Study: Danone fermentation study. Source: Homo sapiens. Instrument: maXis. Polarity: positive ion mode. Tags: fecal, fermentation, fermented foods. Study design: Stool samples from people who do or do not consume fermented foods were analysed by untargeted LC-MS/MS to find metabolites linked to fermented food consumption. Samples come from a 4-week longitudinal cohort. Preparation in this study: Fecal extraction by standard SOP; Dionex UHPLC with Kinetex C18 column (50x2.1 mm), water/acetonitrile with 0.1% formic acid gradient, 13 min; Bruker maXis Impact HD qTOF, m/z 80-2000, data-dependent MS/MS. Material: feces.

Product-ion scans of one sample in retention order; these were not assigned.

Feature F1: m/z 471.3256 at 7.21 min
S, > 30 %: m/z 471.3257
M, 5–30 %: m/z 363.1778 / 369.3579 / 469.3108
W, ≤ 5 %: m/z 117.8505 / 119.0928 / 123.1170 / 147.1062 / 185.0037 / 186.9151 / 188.1246 / 203.0232 / 251.0482 / 301.0743 / 307.1123 / 311.3061 / 339.8415 / 396.9194 / 419.2343 / 452.3489 / 468.3553 / 468.4345

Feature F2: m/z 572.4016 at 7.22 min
S, > 30 %: m/z 81.0307 / 175.1319 / 186.1218 / 215.1433 / 569.3804
M, 5–30 %: m/z 101.0917 / 109.1038 / 117.0887 / 118.0916 / 175.1102 / 206.1401 / 244.1678 / 261.1076 / 273.1887 / 291.0433 / 337.1055 / 393.3516 / 445.2691 / 447.2901 / 505.3320 / 570.4103 / 570.4600

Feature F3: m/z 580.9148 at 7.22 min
S, > 30 %: m/z 117.0851 / 133.0823 / 157.1047 / 175.1326 / 186.1198 / 204.1502 / 216.1470 / 223.0705 / 233.1765 / 244.1668 / 273.1798 / 301.7598 / 309.3383 / 445.3594 / 479.2256 / 546.0612 / 572.4097 / 572.9023 / 573.3949 / 578.0839 / 579.3454 / 579.4079

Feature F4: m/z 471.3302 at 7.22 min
S, > 30 %: m/z 471.3324
M, 5–30 %: m/z 113.0250 / 168.0066 / 251.0486 / 307.1191 / 363.1731 / 369.2950 / 468.4315 / 469.2354
W, ≤ 5 %: m/z 83.0866 / 90.9791 / 131.0850 / 162.0611 / 170.0903 / 213.1283 / 264.9351 / 307.0893 / 336.2830 / 338.1040 / 368.3540 / 469.3282 / 469.3706

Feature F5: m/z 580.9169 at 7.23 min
S, > 30 %: m/z 117.0897 / 133.0872 / 175.1335 / 186.1257 / 215.1418 / 389.2555 / 572.3954 / 579.3682
M, 5–30 %: m/z 101.0679 / 157.1240 / 176.1285 / 233.1785 / 244.1867 / 337.1057 / 360.2489 / 369.1915 / 447.2967 / 503.3051 / 575.3094 / 577.3974 / 578.3653 / 580.9189

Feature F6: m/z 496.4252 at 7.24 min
S, > 30 %: m/z 186.9115 / 226.9481 / 385.1421 / 479.3865 / 480.4021 / 496.4197
M, 5–30 %: m/z 133.1032 / 148.1224 / 191.1011 / 216.1619 / 267.8575 / 291.1671 / 309.1306 / 347.3132 / 362.9233 / 365.1946 / 429.3167 / 441.2096 / 479.3388 / 493.9249 / 494.4135 / 494.7924

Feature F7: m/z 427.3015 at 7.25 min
S, > 30 %: m/z 427.3051
M, 5–30 %: m/z 175.1442 / 311.2895 / 425.2826
W, ≤ 5 %: m/z 123.1131 / 127.0527 / 141.0882 / 163.1470 / 173.1232 / 231.1516 / 237.2264 / 269.1936 / 294.9182 / 298.2325 / 311.1980 / 327.1851 / 367.1830 / 381.3596 / 393.3358 / 407.2693 / 411.3788 / 425.4867

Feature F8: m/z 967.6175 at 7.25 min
S, > 30 %: m/z 967.6201
M, 5–30 %: m/z 213.0496 / 226.9475 / 371.2050 / 615.3526 / 710.3593 / 823.2094 / 921.6094 / 963.5818 / 963.6648 / 965.5909 / 965.6682
W, ≤ 5 %: m/z 182.8982 / 213.1614 / 230.0428 / 242.1659 / 411.1312 / 415.2459 / 530.8608 / 538.2198 / 724.1520 / 964.0331

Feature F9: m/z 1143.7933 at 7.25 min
S, > 30 %: m/z 1143.7926
M, 5–30 %: m/z 408.1783 / 666.6575 / 936.8640 / 971.2783 / 1141.6814
W, ≤ 5 %: m/z 213.1267 / 215.0841 / 306.8699 / 411.2715 / 431.1968 / 446.9597 / 456.3326 / 559.2722 / 576.3845 / 778.1548 / 875.1409 / 1000.4742 / 1080.9083 / 1099.4636 / 1104.7917 / 1119.0602

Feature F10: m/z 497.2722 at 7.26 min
S, > 30 %: m/z 497.2722
M, 5–30 %: m/z 226.9505 / 441.2102 / 442.2155 / 495.2562 / 495.3066
W, ≤ 5 %: m/z 213.0703 / 261.1101 / 269.1318 / 270.1574 / 272.7899 / 277.9746 / 283.1760 / 340.1789 / 385.1528 / 449.9187 / 466.3864 / 487.3149 / 494.3352 / 494.5505 / 495.3591 / 495.5061

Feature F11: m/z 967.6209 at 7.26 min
S, > 30 %: m/z 967.6238
M, 5–30 %: m/z 365.1431 / 536.2750 / 921.6104 / 963.6758
W, ≤ 5 %: m/z 117.0632 / 143.0873 / 173.1122 / 294.9391 / 387.2055 / 472.3068 / 479.2939 / 508.2425 / 517.8696 / 571.9634 / 830.5674 / 865.3552 / 923.6273 / 964.0686 / 964.6494 / 965.5132 / 965.6167

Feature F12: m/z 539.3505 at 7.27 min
S, > 30 %: m/z 539.3477
M, 5–30 %: m/z 87.0440 / 97.1066 / 99.0800 / 115.0767 / 117.0941 / 144.0831 / 147.0806 / 149.1355 / 169.0026 / 185.1173 / 200.9507 / 232.0792 / 336.2353 / 403.2836 / 497.2807 / 531.3439 / 536.3787 / 537.1799 / 537.3621 / 537.4178 / 537.5648

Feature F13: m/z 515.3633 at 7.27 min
S, > 30 %: m/z 513.3585
M, 5–30 %: m/z 143.0862 / 156.0945 / 166.1194 / 169.1746 / 198.0782 / 245.1350 / 281.1003 / 300.8943 / 310.9032 / 337.1032 / 377.3009 / 380.2857 / 397.2774 / 399.2617 / 399.3149 / 414.2647 / 427.0974 / 449.2536 / 511.1850 / 513.2438 / 513.4325

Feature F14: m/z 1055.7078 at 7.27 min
S, > 30 %: m/z 1055.7057
M, 5–30 %: m/z 149.0940 / 190.1029 / 217.0868 / 226.9486 / 292.1592 / 333.1110 / 355.1900 / 378.3350 / 429.1773 / 479.2401 / 615.4297 / 712.4824 / 872.3967 / 943.5720 / 1009.6870 / 1033.0886 / 1051.6155 / 1051.7867 / 1052.1066 / 1053.4014 / 1053.6191

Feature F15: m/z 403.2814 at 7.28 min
S, > 30 %: m/z 403.2849
M, 5–30 %: m/z 171.1383
W, ≤ 5 %: m/z 123.1129 / 143.0088 / 147.0909 / 163.0690 / 178.0912 / 204.9202 / 280.3394 / 319.9817 / 337.0988 / 371.2481 / 382.9913 / 399.4009 / 401.1459 / 401.1773 / 401.3166

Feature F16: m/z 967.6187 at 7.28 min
S, > 30 %: m/z 967.6162
M, 5–30 %: m/z 216.9194 / 379.2208 / 921.6107 / 922.6113 / 963.5396 / 963.6588
W, ≤ 5 %: m/z 87.0441 / 180.9429 / 337.1087 / 415.0315 / 424.2511 / 619.2289 / 666.4476 / 710.4737 / 807.0338 / 905.2870 / 923.6515 / 958.0666 / 965.6006 / 965.6482 / 966.1050

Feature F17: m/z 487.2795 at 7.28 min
S, > 30 %: m/z 485.3449 / 487.2813
M, 5–30 %: m/z 82.0338 / 89.0601 / 138.0623 / 155.1081 / 175.1451 / 244.1452 / 263.3084 / 275.1047 / 324.2377 / 332.1568 / 340.1487 / 411.3298 / 413.2094 / 423.3102 / 432.2810 / 443.3467 / 450.3535 / 484.3061 / 484.3796 / 485.2970

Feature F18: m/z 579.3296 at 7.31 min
S, > 30 %: m/z 180.9901 / 234.9995 / 262.9947 / 449.1921 / 505.2585 / 579.3331
M, 5–30 %: m/z 145.0045 / 152.9948 / 162.9806 / 188.9939 / 199.0015 / 216.9895 / 219.0062 / 237.0512 / 244.9843 / 293.1152 / 319.0566 / 349.1786 / 375.1219 / 450.1967 / 506.2610 / 523.2646

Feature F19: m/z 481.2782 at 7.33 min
S, > 30 %: m/z 481.2798
W, ≤ 5 %: m/z 87.0458 / 121.1005 / 133.0857 / 153.1265 / 155.0634 / 161.1341 / 166.0795 / 226.9519 / 244.8722 / 313.2762 / 314.8644 / 343.2315 / 423.2444 / 425.2247 / 429.3391 / 437.2638 / 443.3475 / 470.3459 / 479.0637 / 479.3431 / 479.4079

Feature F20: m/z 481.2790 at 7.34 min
S, > 30 %: m/z 481.2773
W, ≤ 5 %: m/z 121.1006 / 128.9506 / 201.1649 / 253.1372 / 267.1188 / 283.1283 / 295.1224 / 311.2437 / 329.7226 / 337.0992 / 341.2216 / 425.1759 / 425.2137 / 425.2455 / 437.2035 / 466.0719 / 474.7172 / 478.1487 / 479.2747 / 479.3581 / 479.5523

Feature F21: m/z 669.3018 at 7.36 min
S, > 30 %: m/z 601.3112 / 602.3162
M, 5–30 %: m/z 133.0866 / 140.1075 / 164.9274 / 271.1175 / 315.0955 / 325.1969 / 326.2010 / 337.1007 / 365.1291 / 445.3317 / 455.4008 / 501.7607 / 527.2465 / 660.9340 / 665.4214 / 666.3906 / 666.4419 / 667.3546 / 667.4256 / 667.4709

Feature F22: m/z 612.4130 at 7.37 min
S, > 30 %: m/z 612.4156
M, 5–30 %: m/z 158.9603 / 175.1373 / 186.1228 / 200.9496 / 209.0605 / 429.3718 / 609.3307 / 609.3817 / 609.9023
W, ≤ 5 %: m/z 87.0429 / 117.0878 / 189.0923 / 331.2130 / 411.3566 / 431.1107 / 508.2706 / 608.8663 / 609.9510 / 610.3076 / 610.3539 / 610.9123

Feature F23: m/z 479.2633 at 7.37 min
S, > 30 %: m/z 479.2638
M, 5–30 %: m/z 147.1019 / 311.0745 / 317.1859 / 373.2101 / 417.3355 / 423.1961 / 424.2117 / 477.3472
W, ≤ 5 %: m/z 150.9306 / 153.0171 / 204.9081 / 217.1936 / 232.2133 / 277.1087 / 283.1736 / 317.2686 / 327.9406 / 340.2801 / 413.3465 / 425.2073 / 477.2792

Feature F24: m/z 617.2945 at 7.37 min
S, > 30 %: m/z 617.3023
M, 5–30 %: m/z 83.0860 / 177.0870 / 216.9229 / 281.2316 / 351.1405 / 371.1890 / 487.1653 / 488.1811 / 494.8131 / 529.3141 / 561.2386 / 562.2631 / 582.8767 / 597.4441 / 613.4213 / 613.9147 / 614.4236 / 615.3731 / 615.4106 / 615.4344 / 615.5699

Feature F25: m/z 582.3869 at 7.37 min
S, > 30 %: m/z 180.9900 / 234.9995 / 262.9950 / 449.1945 / 582.3912
M, 5–30 %: m/z 145.0049 / 152.9948 / 162.9780 / 188.9974 / 207.0034 / 216.9908 / 219.0038 / 237.0557 / 244.9848 / 319.0589 / 393.1372 / 450.1898 / 505.2526 / 506.2510 / 523.2641 / 524.2723 / 579.3349

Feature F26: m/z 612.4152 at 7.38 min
S, > 30 %: m/z 612.4162
W, ≤ 5 %: m/z 117.0897 / 157.1027 / 175.1282 / 197.1149 / 215.1436 / 244.1711 / 250.1785 / 255.1680 / 323.1918 / 575.1093 / 575.3433 / 608.4240 / 608.8749 / 608.9073 / 609.3314 / 609.4123 / 609.8402 / 609.9362 / 610.3129 / 610.3625 / 610.4509

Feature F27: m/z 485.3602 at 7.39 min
S, > 30 %: m/z 483.3825 / 485.3537
M, 5–30 %: m/z 141.1644 / 143.1010 / 207.1295 / 241.1410 / 274.0650 / 321.2085 / 349.1838 / 417.3034 / 441.3470 / 464.3261 / 482.3565 / 483.2855
W, ≤ 5 %: m/z 99.0804 / 177.1180 / 338.0295 / 397.8161 / 428.3061 / 440.3529 / 444.2972 / 482.4344

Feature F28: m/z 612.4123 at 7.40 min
S, > 30 %: m/z 612.4155
M, 5–30 %: m/z 186.1266 / 608.8742
W, ≤ 5 %: m/z 81.0304 / 117.0912 / 233.1785 / 244.1647 / 273.1870 / 331.2279 / 371.2400 / 405.0105 / 430.3835 / 575.3301 / 598.4420 / 601.4164 / 609.3314 / 609.4062 / 609.8962 / 609.9301 / 610.3453 / 610.4297 / 610.8798

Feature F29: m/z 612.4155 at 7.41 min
S, > 30 %: m/z 612.4139
W, ≤ 5 %: m/z 117.0921 / 126.8535 / 133.0897 / 175.1358 / 186.1255 / 233.1780 / 244.1632 / 302.2068 / 315.0945 / 575.3260 / 575.8448 / 601.4297 / 604.5405 / 608.8714 / 609.3464 / 609.4093 / 609.8483 / 609.9086 / 609.9396 / 610.3519 / 610.4133

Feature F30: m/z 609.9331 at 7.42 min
S, > 30 %: m/z 186.1200 / 215.1448 / 331.2259 / 575.8408 / 607.3834 / 607.4220 / 608.3684
M, 5–30 %: m/z 81.0304 / 90.9774 / 118.0936 / 157.1302 / 175.1369 / 215.1204 / 233.1727 / 244.1743 / 255.1558 / 273.1902 / 284.0381 / 393.3679 / 464.2660 / 608.0811 / 609.9379

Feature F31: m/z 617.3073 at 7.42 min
S, > 30 %: m/z 617.3099
M, 5–30 %: m/z 269.1324 / 315.0983 / 389.1621 / 613.4179 / 613.9211 / 614.4237 / 615.4224
W, ≤ 5 %: m/z 156.0745 / 167.0643 / 179.0775 / 195.0641 / 259.0325 / 323.0856 / 333.1084 / 365.1494 / 432.0884 / 487.1807 / 561.2452 / 612.0466 / 613.6100 / 614.9152

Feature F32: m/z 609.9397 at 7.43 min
S, > 30 %: m/z 117.0898 / 157.1079 / 175.1340 / 215.1506 / 244.1599 / 389.2482 / 505.3307 / 575.3306 / 595.3215 / 601.9178 / 608.3779 / 609.9402
M, 5–30 %: m/z 101.0932 / 102.0668 / 209.0582 / 331.2177 / 483.4384 / 487.2971 / 540.9223 / 582.0591 / 607.3707 / 608.2784

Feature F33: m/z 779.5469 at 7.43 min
S, > 30 %: m/z 779.5516
M, 5–30 %: m/z 269.0891 / 775.4626 / 776.4733 / 776.5571 / 777.4863 / 777.5312
W, ≤ 5 %: m/z 85.1017 / 161.0333 / 222.0343 / 254.9025 / 392.9199 / 408.2628 / 414.2874 / 461.2362 / 532.4674 / 577.3813 / 726.7936 / 739.3886 / 775.5905 / 776.3631 / 777.9478

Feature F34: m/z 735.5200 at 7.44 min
S, > 30 %: m/z 735.5213
W, ≤ 5 %: m/z 139.0541 / 324.0371 / 327.1811 / 384.3942 / 409.2220 / 411.1561 / 556.4488 / 562.3818 / 574.4595 / 581.9999 / 594.4224 / 605.3896 / 607.8488 / 609.3630 / 656.5015 / 730.7199 / 731.4766 / 732.4331 / 732.5133 / 733.4443 / 733.5300

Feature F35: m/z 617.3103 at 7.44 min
S, > 30 %: m/z 613.9231 / 617.3068
M, 5–30 %: m/z 89.0586 / 123.0548 / 124.9298 / 269.1356 / 275.0281 / 315.1037 / 316.1021 / 317.1670 / 325.8846 / 389.1748 / 402.3004 / 466.3206 / 467.3153 / 561.2603 / 613.4224 / 613.8573 / 614.3635 / 614.4313 / 615.2408 / 615.4088

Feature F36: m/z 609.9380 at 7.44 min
S, > 30 %: m/z 81.0324 / 117.0923 / 244.1794 / 447.2942 / 607.4174 / 608.3797
M, 5–30 %: m/z 163.0428 / 175.1324 / 181.0592 / 209.0601 / 219.1748 / 233.1738 / 266.1290 / 302.2050 / 313.2289 / 333.2044 / 360.2509 / 417.2393 / 563.3638 / 585.5150 / 607.3641 / 607.8632

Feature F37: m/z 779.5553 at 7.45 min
S, > 30 %: m/z 775.4759 / 776.4797 / 779.5459
M, 5–30 %: m/z 89.0603 / 190.0635 / 190.9662 / 305.2097 / 308.1918 / 312.1208 / 322.8907 / 337.1089 / 352.9152 / 393.2242 / 446.9048 / 467.3365 / 665.3344 / 671.3990 / 775.4058 / 776.3694 / 776.5448 / 777.5139 / 777.9448

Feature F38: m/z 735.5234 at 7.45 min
S, > 30 %: m/z 735.5234
M, 5–30 %: m/z 732.4498
W, ≤ 5 %: m/z 135.1097 / 137.1091 / 146.9834 / 186.1997 / 337.1104 / 514.2554 / 533.3016 / 556.4572 / 573.3429 / 575.4582 / 715.4089 / 729.4591 / 729.9650 / 730.4829 / 731.5911 / 732.3860 / 732.4870 / 733.3718 / 733.4406 / 733.5182

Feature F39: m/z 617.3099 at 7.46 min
S, > 30 %: m/z 613.9218 / 617.3050
M, 5–30 %: m/z 115.0695 / 164.9250 / 167.0680 / 269.1365 / 275.0243 / 315.0986 / 317.1769 / 351.1400 / 389.1631 / 481.3385 / 515.2433 / 541.3610 / 543.2363 / 612.9144 / 613.4180 / 614.4193 / 614.4739 / 614.9148 / 615.3820 / 615.4558

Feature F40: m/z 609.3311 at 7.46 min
S, > 30 %: m/z 117.0891 / 175.1303 / 265.1266 / 417.2310 / 609.3400
M, 5–30 %: m/z 85.0987 / 163.0509 / 178.1588 / 186.1256 / 215.1529 / 251.1578 / 283.2723 / 313.1978 / 331.2256 / 562.9384 / 575.3309 / 601.9213 / 604.5779 / 604.8654 / 606.4063 / 607.0102

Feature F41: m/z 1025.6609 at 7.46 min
S, > 30 %: m/z 1025.6642
M, 5–30 %: m/z 979.6455 / 1022.7037 / 1023.6639
W, ≤ 5 %: m/z 87.0424 / 90.9792 / 157.0988 / 173.0937 / 178.0779 / 181.0997 / 291.1366 / 412.1351 / 698.4677 / 755.9871 / 811.2064 / 922.6269 / 980.5474 / 980.6716 / 1002.9783 / 1010.2507 / 1021.8463 / 1022.6569

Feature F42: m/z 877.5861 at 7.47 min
S, > 30 %: m/z 877.5895
M, 5–30 %: m/z 873.5988 / 875.5835
W, ≤ 5 %: m/z 85.1038 / 200.9532 / 226.9539 / 291.1628 / 306.1413 / 308.8517 / 309.2765 / 337.1068 / 345.2533 / 439.7530 / 495.3750 / 595.3365 / 669.3909 / 809.3371 / 835.5679 / 873.5301 / 873.6693 / 874.5010 / 874.6165

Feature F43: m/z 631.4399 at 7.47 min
S, > 30 %: m/z 628.4053 / 631.4404
M, 5–30 %: m/z 101.0696 / 226.9554 / 307.1898 / 323.0868 / 323.7462 / 337.2270 / 362.9304 / 401.2896 / 402.3232 / 445.3099 / 533.3567 / 591.3697 / 617.8633 / 619.3591 / 619.9034 / 628.9188 / 629.4354
W, ≤ 5 %: m/z 322.2379 / 479.0138 / 539.9921

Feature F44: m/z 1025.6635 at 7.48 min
S, > 30 %: m/z 1025.6638
M, 5–30 %: m/z 200.9547 / 617.3031 / 979.6725 / 980.6522 / 1021.7112
W, ≤ 5 %: m/z 87.0421 / 176.0939 / 241.1425 / 248.1509 / 337.1059 / 445.9107 / 551.3249 / 633.3860 / 639.4028 / 689.2914 / 691.4443 / 989.1644 / 1004.7599 / 1021.4038 / 1021.5839 / 1022.7746

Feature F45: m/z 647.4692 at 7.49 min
S, > 30 %: m/z 337.1050 / 647.4732
M, 5–30 %: m/z 612.9190 / 641.4109
W, ≤ 5 %: m/z 111.1133 / 190.1178 / 218.9243 / 319.2251 / 322.8954 / 338.1113 / 361.2625 / 420.3872 / 560.2959 / 603.4047 / 612.4212 / 620.3740 / 625.7076 / 641.9183 / 644.4144 / 645.3526 / 645.3826 / 645.8651

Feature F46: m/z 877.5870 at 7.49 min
S, > 30 %: m/z 877.5877
M, 5–30 %: m/z 874.5557 / 875.5911
W, ≤ 5 %: m/z 142.9671 / 191.0534 / 216.9303 / 225.0762 / 239.0703 / 300.0956 / 338.1224 / 362.9304 / 365.1280 / 389.3346 / 525.3046 / 641.3967 / 706.6233 / 732.4700 / 735.2742 / 873.4886 / 874.4554 / 874.6332 / 875.5189

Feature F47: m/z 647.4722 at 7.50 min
S, > 30 %: m/z 337.1040 / 647.4719
W, ≤ 5 %: m/z 81.0327 / 85.1002 / 165.0551 / 175.1282 / 195.0967 / 251.1915 / 293.1423 / 331.2043 / 334.2066 / 337.2946 / 338.1129 / 366.1459 / 459.2401 / 531.3600 / 571.3726 / 612.4254 / 612.9307 / 641.4014 / 641.9088 / 645.4175

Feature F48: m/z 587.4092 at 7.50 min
S, > 30 %: m/z 587.4122
M, 5–30 %: m/z 85.1007 / 89.0570 / 175.1407 / 358.2677 / 398.2570 / 411.3756 / 505.2990 / 570.4552 / 584.3856 / 584.8713 / 585.3765 / 585.4387
W, ≤ 5 %: m/z 83.0836 / 179.9130 / 380.2534 / 425.2693 / 427.3148 / 445.3120 / 553.2808 / 553.8303 / 585.3221

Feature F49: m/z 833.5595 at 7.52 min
S, > 30 %: m/z 833.5648
M, 5–30 %: m/z 124.9990 / 552.3088 / 829.5167 / 830.5764 / 831.5829
W, ≤ 5 %: m/z 89.0618 / 95.0848 / 138.0635 / 167.0483 / 179.1425 / 398.2751 / 437.1951 / 493.3098 / 507.3325 / 551.3128 / 555.3577 / 639.8698 / 663.3378 / 670.5804 / 685.4574 / 812.5016

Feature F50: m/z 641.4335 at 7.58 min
S, > 30 %: m/z 641.4352
M, 5–30 %: m/z 325.1939 / 337.1019
W, ≤ 5 %: m/z 117.0918 / 120.0375 / 164.9321 / 186.1257 / 211.0902 / 215.1433 / 233.1732 / 244.1661 / 251.1938 / 273.1017 / 308.1833 / 318.1621 / 487.3247 / 593.5220 / 616.0408 / 631.4493 / 638.9384 / 639.1058 / 639.4693

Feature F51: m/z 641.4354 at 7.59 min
S, > 30 %: m/z 641.4380
M, 5–30 %: m/z 175.1349 / 325.1961
W, ≤ 5 %: m/z 117.0881 / 186.1262 / 215.1437 / 244.1665 / 326.2063 / 337.1008 / 389.2458 / 401.2814 / 489.3450 / 503.3214 / 517.3662 / 534.8768 / 540.2899 / 564.3600 / 575.3365 / 630.9428 / 633.7512 / 638.9603 / 639.4510

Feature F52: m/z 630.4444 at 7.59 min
S, > 30 %: m/z 117.0926 / 118.0940 / 175.1345 / 186.1252 / 244.1694 / 389.2490 / 489.3382 / 597.3505 / 619.3801 / 619.8993 / 627.4155 / 627.9291
M, 5–30 %: m/z 85.0999 / 99.0735 / 208.9498 / 226.9540 / 233.1847 / 309.2807 / 325.1915 / 445.3105 / 597.8443 / 628.4149

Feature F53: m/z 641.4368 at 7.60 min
S, > 30 %: m/z 641.4368
M, 5–30 %: m/z 325.2013
W, ≤ 5 %: m/z 117.0901 / 186.1272 / 186.9114 / 219.0981 / 233.1768 / 244.1632 / 337.1075 / 389.2536 / 429.2728 / 504.3231 / 560.9523 / 573.8645 / 621.4197 / 630.4401 / 631.0236 / 638.3726 / 638.4811 / 638.9454 / 639.4309 / 639.4747

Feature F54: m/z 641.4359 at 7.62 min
S, > 30 %: m/z 641.4380
M, 5–30 %: m/z 325.2005
W, ≤ 5 %: m/z 117.0914 / 175.1330 / 186.1239 / 204.1270 / 215.1460 / 233.1724 / 279.1964 / 326.2039 / 337.1064 / 366.1439 / 487.3195 / 505.3279 / 603.4101 / 621.4177 / 630.4475 / 630.9422 / 637.8973 / 638.9521 / 639.3965 / 639.4493

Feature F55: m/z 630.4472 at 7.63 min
S, > 30 %: m/z 81.0326 / 117.0898 / 186.1222 / 215.1447 / 244.1675 / 597.3433
M, 5–30 %: m/z 101.0980 / 150.1260 / 157.1048 / 157.1198 / 175.1305 / 206.1402 / 302.2048 / 325.1944 / 327.2327 / 389.2591 / 415.2186 / 563.3723 / 597.8439 / 619.3889 / 627.4263 / 627.9320

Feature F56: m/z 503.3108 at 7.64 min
S, > 30 %: m/z 503.3118
M, 5–30 %: m/z 227.1274 / 243.0365 / 299.1056 / 313.2753 / 373.1775 / 429.2427 / 484.3846 / 501.3751
W, ≤ 5 %: m/z 132.9984 / 159.0200 / 177.1161 / 271.1007 / 272.1068 / 274.8162 / 309.2656 / 309.2933 / 347.1856 / 374.1559 / 429.1866 / 430.2273 / 501.3005

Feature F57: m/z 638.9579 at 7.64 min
S, > 30 %: m/z 117.0889 / 186.1237 / 215.1424 / 302.2114 / 337.1060 / 389.2605 / 630.4385
M, 5–30 %: m/z 157.1236 / 175.1305 / 185.0787 / 273.1852 / 313.2000 / 325.1986 / 331.2281 / 333.2090 / 371.2390 / 380.9482 / 561.3565 / 635.4458 / 636.4459 / 637.3879 / 637.4327

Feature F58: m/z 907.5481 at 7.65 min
S, > 30 %: m/z 907.5482
W, ≤ 5 %: m/z 135.1248 / 175.1320 / 200.0112 / 205.0510 / 214.1126 / 237.1586 / 249.0782 / 378.0545 / 415.1804 / 418.0948 / 445.3168 / 463.1874 / 483.3849 / 533.3792 / 593.2835 / 615.3561 / 751.5047 / 902.5225 / 904.0455 / 904.7459 / 905.5236

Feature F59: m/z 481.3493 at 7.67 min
S, > 30 %: m/z 481.3531
M, 5–30 %: m/z 479.3276
W, ≤ 5 %: m/z 96.0892 / 105.0689 / 107.0844 / 144.0685 / 202.1153 / 218.9189 / 270.0649 / 306.2773 / 327.1866 / 328.9678 / 365.1273 / 369.9084 / 401.3887 / 435.0717 / 441.0692 / 442.3113 / 459.3080 / 463.4231 / 464.4213 / 479.7905

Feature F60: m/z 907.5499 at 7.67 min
S, > 30 %: m/z 907.5493
W, ≤ 5 %: m/z 133.0847 / 135.1200 / 246.0549 / 313.2338 / 401.2899 / 409.0416 / 463.2017 / 485.2321 / 489.3419 / 505.2640 / 533.3631 / 534.3681 / 578.3864 / 733.4766 / 864.6681 / 902.5256 / 903.6425 / 904.6415 / 905.5504 / 905.5910 / 905.6447

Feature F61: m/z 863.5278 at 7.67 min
S, > 30 %: m/z 863.5254
M, 5–30 %: m/z 551.3205
W, ≤ 5 %: m/z 151.0210 / 226.9445 / 273.1229 / 289.1324 / 337.7162 / 403.2902 / 417.2951 / 445.3127 / 552.3116 / 553.3239 / 633.2727 / 675.9675 / 803.1289 / 848.1441 / 854.7802 / 860.5260 / 860.5800 / 861.3824 / 861.5730 / 861.6223

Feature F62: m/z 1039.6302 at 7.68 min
S, > 30 %: m/z 1039.6318
W, ≤ 5 %: m/z 197.1372 / 223.0912 / 226.9551 / 286.8303 / 337.0956 / 374.1656 / 384.9381 / 398.1785 / 401.2847 / 532.9030 / 577.3862 / 610.1520 / 774.9171 / 850.3381 / 852.7704 / 866.7245 / 912.2557 / 927.4118 / 967.5549 / 981.5137 / 1035.6118

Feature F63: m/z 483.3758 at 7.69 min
S, > 30 %: m/z 481.3566 / 483.3788
W, ≤ 5 %: m/z 85.1056 / 124.9358 / 189.0008 / 189.1154 / 226.2155 / 226.9589 / 227.1284 / 237.2136 / 239.2378 / 279.2595 / 281.2508 / 367.4403 / 406.2521 / 419.7486 / 426.3345 / 463.2427 / 469.3810 / 480.4913 / 481.2703 / 481.4709
